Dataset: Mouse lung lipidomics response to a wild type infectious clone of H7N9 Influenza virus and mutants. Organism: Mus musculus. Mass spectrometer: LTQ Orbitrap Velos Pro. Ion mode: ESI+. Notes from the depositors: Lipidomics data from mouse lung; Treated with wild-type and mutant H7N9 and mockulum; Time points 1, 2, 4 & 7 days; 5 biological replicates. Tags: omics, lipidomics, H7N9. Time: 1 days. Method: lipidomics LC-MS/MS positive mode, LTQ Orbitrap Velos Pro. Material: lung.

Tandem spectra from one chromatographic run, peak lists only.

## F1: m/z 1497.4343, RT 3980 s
m/z	Height
898.528	100
873.606	62
878.474	52
880.672	49
897.616	37
601.566	30
877.601	30
752.450	29
1422.988	22
879.354	21
600.516	20
875.702	20
1089.030	20
896.498	19
923.725	17
1480.372	16
869.950	16
1379.585	15

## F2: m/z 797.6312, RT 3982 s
m/z	Height
738.667	100
197.008	81
779.730	55
656.612	53
183.995	48
765.685	35
198.016	31
614.689	28
737.582	27
764.641	27
600.609	16
754.598	14
601.600	14
780.748	13
715.719	13
646.551	12
427.146	12
714.666	11

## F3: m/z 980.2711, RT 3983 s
m/z	Height
299.060	100
359.027	92
355.068	90
221.083	85
149.044	79
281.050	72
225.042	59
341.016	58
415.034	41
239.094	36
285.008	36
429.087	24
344.974	22
167.054	17
400.981	9
418.993	7
475.002	6
147.065	6

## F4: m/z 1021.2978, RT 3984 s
m/z	Height
1004.081	100
963.228	68
1005.034	44
838.982	38
961.919	35
660.614	32
445.350	25
782.858	25
869.816	23
948.257	22
629.701	21
837.912	21
839.779	20
990.835	19
824.131	18
1012.890	18
945.520	16
766.643	16

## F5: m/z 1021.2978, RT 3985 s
m/z	Height
1002.962	100
922.448	27
940.093	25
659.413	20
1004.021	20
654.601	18
855.873	17
838.970	16
840.795	15
945.675	14
732.628	13
961.002	12
783.636	11
985.239	11
882.139	11
472.504	10
866.122	10
657.646	10

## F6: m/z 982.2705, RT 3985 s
m/z	Height
299.060	100
221.083	87
149.044	81
359.026	68
355.068	63
281.050	61
225.041	53
341.016	49
239.094	39
285.008	36
360.027	33
361.023	33
300.061	29
356.069	29
301.058	26
357.065	26
415.034	25
343.015	21

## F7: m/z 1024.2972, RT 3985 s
m/z	Height
1007.006	100
1006.114	67
835.751	57
962.005	51
838.624	46
978.006	43
371.081	36
643.444	35
936.208	24
740.764	24
902.458	23
627.531	22
355.132	22
884.037	21
921.608	21
868.948	20
964.072	20
445.155	19

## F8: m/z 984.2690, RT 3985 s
m/z	Height
149.044	100
221.083	81
299.060	73
359.027	60
301.057	58
357.066	56
281.050	55
361.024	48
355.069	48
225.041	45
300.060	44
341.016	36
343.014	36
360.027	35
223.080	31
282.051	31
283.047	31
356.068	30

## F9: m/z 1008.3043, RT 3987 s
m/z	Height
990.096	100
991.054	91
947.825	41
281.106	36
429.191	33
824.936	32
502.880	27
963.814	27
838.068	25
755.640	24
949.981	24
355.007	23
639.331	23
977.881	22
838.828	19
503.605	19
991.956	19
966.041	17

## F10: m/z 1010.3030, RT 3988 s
m/z	Height
992.026	100
993.052	42
864.892	41
503.316	31
429.051	29
964.738	27
922.139	27
909.994	24
907.786	22
966.779	22
948.178	21
949.680	19
860.689	18
951.067	17
839.747	16
965.863	16
939.457	15
952.034	15

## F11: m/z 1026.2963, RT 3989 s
m/z	Height
1008.055	100
837.885	58
1008.934	49
864.955	33
968.057	32
990.061	32
966.228	27
966.979	20
686.792	17
964.076	15
838.694	15
839.606	15
936.276	14
937.668	14
929.935	14
894.945	14
916.104	13
894.079	12

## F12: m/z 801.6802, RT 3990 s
m/z	Height
183.959	100
783.765	34
782.846	5
741.755	3
660.696	2
